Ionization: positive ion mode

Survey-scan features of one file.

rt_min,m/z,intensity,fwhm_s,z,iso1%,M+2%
15.22,600.538,1.7e1,4,-,-,-
15.22,657.607,1.4e1,4,-,-,-
15.22,357.248,9.1e0,4,-,-,-
15.23,586.544,2.2e1,3,-,-,-
15.23,547.491,1.6e1,6,-,-,-
15.23,239.243,9.1e0,5,-,-,-
15.24,510.500,4.0e1,4,-,-,-
15.24,636.645,3.1e1,4,-,-,-
15.24,167.990,1.8e1,5,-,-,-
15.24,452.407,1.4e1,11,-,-,-
15.24,147.949,8.8e0,5,-,-,-
15.25,170.096,1.0e1,7,-,-,-
15.26,540.532,3.1e1,10,-,-,-
15.26,674.640,2.3e1,4,-,-,-
15.26,506.458,2.2e1,6,-,-,-
15.26,678.667,1.6e1,6,-,-,-
15.26,111.277,1.5e1,6,-,-,-
15.26,102.131,1.4e1,9,-,-,-
15.26,165.992,4.1e1,18,-,-,-
15.26,602.572,2.4e1,3,-,-,-
15.27,142.987,4.0e1,6,-,-,-
15.27,550.523,3.9e1,6,-,-,-
15.27,580.563,3.6e1,4,-,-,-
15.27,590.568,3.3e1,3,-,-,-
15.27,554.556,2.8e1,5,-,-,-
15.27,484.489,2.7e1,9,-,-,-
15.27,539.540,2.6e1,5,-,-,-
15.28,591.250,3.6e1,4,-,-,-
15.28,630.572,2.6e1,6,-,-,-
15.28,623.606,2.0e1,4,-,-,-
15.28,587.523,1.4e1,3,-,-,-
15.29,618.600,3.8e1,3,-,-,-
15.29,662.643,2.5e1,8,-,-,-
15.29,586.534,2.4e1,2,-,-,-
15.29,561.497,1.9e1,7,-,-,-
15.29,645.606,1.7e1,6,-,-,-
15.29,680.693,1.3e1,6,-,-,-
15.30,223.989,4.4e1,11,-,-,-
15.30,608.606,3.6e1,9,-,-,-
15.30,562.532,3.5e1,2,-,-,-
15.30,579.555,2.4e1,6,-,-,-
15.30,542.551,1.4e1,4,-,-,-
15.30,709.125,9.1e0,3,-,-,-
15.31,186.981,5.3e1,9,-,-,-
15.31,622.613,3.2e1,4,-,-,-
15.31,498.497,2.5e1,6,-,-,-
15.31,565.548,2.3e1,3,-,-,-
15.31,465.265,2.3e1,8,-,-,-
15.31,103.958,2.2e1,15,-,-,-
15.31,644.613,2.2e1,6,-,-,-
15.31,449.263,2.1e1,5,-,-,-
15.31,357.272,1.6e1,4,-,-,-
15.31,670.590,1.5e1,4,-,-,-
15.31,640.569,1.3e1,7,-,-,-
15.31,102.503,1.2e1,4,-,-,-
15.31,524.509,3.7e1,4,-,-,-
15.31,652.660,2.7e1,6,-,-,-
15.31,646.629,2.5e1,5,-,-,-
15.31,482.464,2.0e1,3,-,-,-
15.31,581.577,1.9e1,10,-,-,-
15.31,507.473,1.9e1,5,-,-,-
15.32,594.595,4.0e1,3,-,-,-
15.32,620.595,3.8e1,3,-,-,-
15.32,582.601,3.0e1,3,-,-,-
15.32,526.527,2.9e1,4,1,52,-
15.32,117.960,2.6e1,9,-,-,-
15.33,494.470,2.9e1,6,-,-,-
15.33,183.961,9.1e0,5,-,-,-
15.34,145.956,5.4e1,11,-,-,-
15.34,101.507,4.2e1,39,-,-,-
15.34,522.494,3.8e1,11,-,-,-
15.34,636.637,3.7e1,4,-,-,-
15.34,146.983,3.1e1,14,-,-,-
15.34,607.579,2.8e1,5,-,-,-
15.34,156.992,1.8e1,6,-,-,-
15.34,577.540,1.8e1,5,-,-,-
15.34,585.473,1.5e1,4,-,-,-
15.34,113.966,9.1e0,6,-,-,-
15.35,637.629,2.1e1,9,-,-,-
15.35,110.020,1.7e1,3,-,-,-
15.35,592.248,1.6e1,7,-,-,-
15.36,182.960,5.0e1,11,-,-,-
15.36,616.566,3.3e1,3,-,-,-
15.36,582.222,2.0e1,5,-,-,-
15.36,690.673,1.7e1,2,-,-,-
15.37,142.991,3.6e1,15,-,-,-
15.37,596.594,3.4e1,10,-,-,-
15.37,546.490,2.6e1,15,-,-,-
15.37,630.593,2.6e1,4,-,-,-
15.37,167.989,1.8e1,5,-,-,-
15.37,137.966,1.4e1,5,-,-,-
15.37,626.642,1.4e1,4,-,-,-
15.37,632.598,3.8e1,7,-,-,-
15.37,664.653,2.7e1,4,-,-,-
15.37,599.400,1.8e1,5,-,-,-
15.37,521.483,1.2e1,5,-,-,-
15.37,928.220,9.1e0,4,-,-,-
15.38,617.421,3.1e1,3,-,-,-
15.38,167.982,1.9e1,6,-,-,-
15.38,101.965,1.5e1,7,-,-,-
15.39,552.539,4.2e1,5,-,-,-
15.39,245.879,3.9e1,11,-,-,-
15.39,634.618,3.6e1,11,-,-,-
15.39,114.015,2.6e1,19,-,-,-
15.39,624.634,2.5e1,9,-,-,-
15.40,550.512,5.6e1,6,-,-,-
15.40,314.273,3.0e1,4,-,-,-
15.40,338.334,2.7e1,4,-,-,-
15.40,647.619,1.8e1,6,-,-,-
15.40,571.467,1.5e1,4,-,-,-
15.40,645.618,1.5e1,4,-,-,-
15.41,606.592,5.0e1,13,-,-,-
15.41,524.513,4.8e1,5,-,-,-
15.41,534.499,3.3e1,6,-,-,-
15.41,624.622,2.9e1,5,-,-,-
15.41,467.276,2.5e1,9,-,-,-
15.41,589.540,2.0e1,5,-,-,-
15.41,102.506,1.5e1,6,-,-,-
15.41,482.322,1.5e1,4,-,-,-
15.42,537.509,2.8e1,9,-,-,-
15.42,578.557,5.2e1,5,-,-,-
15.42,662.640,2.9e1,6,-,-,-
15.42,102.128,1.1e1,6,-,-,-
15.42,336.316,1.1e1,3,-,-,-
15.42,530.460,1.0e1,3,-,-,-
15.43,554.554,4.7e1,3,-,-,-
15.43,581.562,2.0e1,3,-,-,-
15.43,628.570,1.8e1,5,-,-,-
15.43,380.329,1.5e1,6,-,-,-
15.44,618.596,3.5e1,3,-,-,-
15.44,616.584,2.5e1,3,-,-,-
15.44,715.174,1.9e1,8,-,-,-
15.44,125.971,1.1e1,6,-,-,-
15.45,552.546,5.1e1,23,1,50,-
15.45,186.980,5.1e1,15,-,-,-
15.45,144.984,4.9e1,4,-,-,-
15.45,223.990,4.3e1,9,-,-,-
15.45,508.482,3.6e1,8,1,53,-
15.45,338.339,3.0e1,4,-,-,-
15.45,556.571,1.7e1,7,-,-,-
15.46,614.540,2.6e1,3,-,-,-
15.46,523.492,2.5e1,10,-,-,-
15.46,182.188,2.4e1,8,-,-,-
15.46,570.578,2.2e1,4,-,-,-
15.46,112.084,1.7e1,10,-,-,-
15.46,718.692,1.5e1,4,-,-,-
15.47,550.523,5.1e1,11,-,-,-
15.47,538.520,4.7e1,4,-,-,-
15.47,690.699,2.2e1,4,-,-,-
15.47,649.631,2.2e1,3,-,-,-
15.47,511.503,2.1e1,6,-,-,-
15.47,609.351,1.6e1,4,-,-,-
15.47,447.249,9.1e0,4,-,-,-
15.47,524.505,5.0e1,4,-,-,-
15.47,562.527,4.5e1,8,-,-,-
15.47,608.603,4.1e1,10,1,62,-
15.47,638.656,3.0e1,8,-,-,-
15.47,604.400,1.6e1,4,-,-,-
15.48,538.531,5.2e1,13,-,-,-
15.48,674.655,2.6e1,4,-,-,-
15.48,589.536,2.1e1,3,-,-,-
15.48,117.964,1.8e1,4,-,-,-
15.49,616.574,3.3e1,3,1,61,-
15.49,588.537,3.1e1,15,-,-,-
15.49,146.978,2.5e1,4,-,-,-
15.49,605.583,2.5e1,4,-,-,-
15.49,357.259,1.7e1,4,-,-,-
15.49,612.524,1.7e1,4,-,-,-
15.49,101.969,1.1e1,5,-,-,-
15.50,540.534,4.3e1,6,-,-,-
15.50,646.615,3.3e1,12,-,-,-
15.50,551.527,2.6e1,4,-,-,-
15.50,563.521,2.3e1,9,-,-,-
15.50,102.507,1.5e1,4,-,-,-
15.51,632.589,4.7e1,5,-,-,-
15.51,142.988,3.6e1,4,-,-,-
15.51,522.505,3.5e1,3,-,-,-
15.51,601.538,3.1e1,4,-,-,-
15.51,692.676,2.0e1,5,1,59,-
15.51,569.582,1.7e1,7,-,-,-
15.51,704.702,1.6e1,4,-,-,-
15.51,136.022,1.3e1,8,-,-,-
15.52,182.960,5.3e1,2,-,-,-
15.52,580.570,4.5e1,15,1,56,-
15.52,548.514,4.1e1,12,-,-,-
15.52,338.345,3.6e1,3,-,-,-
15.52,660.625,2.8e1,5,-,-,-
15.52,244.886,1.7e1,5,-,-,-
15.52,256.910,1.7e1,5,-,-,-
15.52,704.684,1.6e1,4,-,-,-
15.52,732.701,1.1e1,5,-,-,-
15.52,136.025,1.1e1,5,-,-,-
15.53,591.560,2.7e1,8,-,-,-
15.53,101.009,2.6e1,11,-,-,-
15.53,611.605,2.3e1,6,-,-,-
15.53,484.476,1.9e1,7,-,-,-
15.53,286.910,1.7e1,4,-,-,-
15.53,110.019,1.5e1,7,-,-,-
15.53,113.960,1.2e1,5,-,-,-
15.53,607.586,2.8e1,12,-,-,-
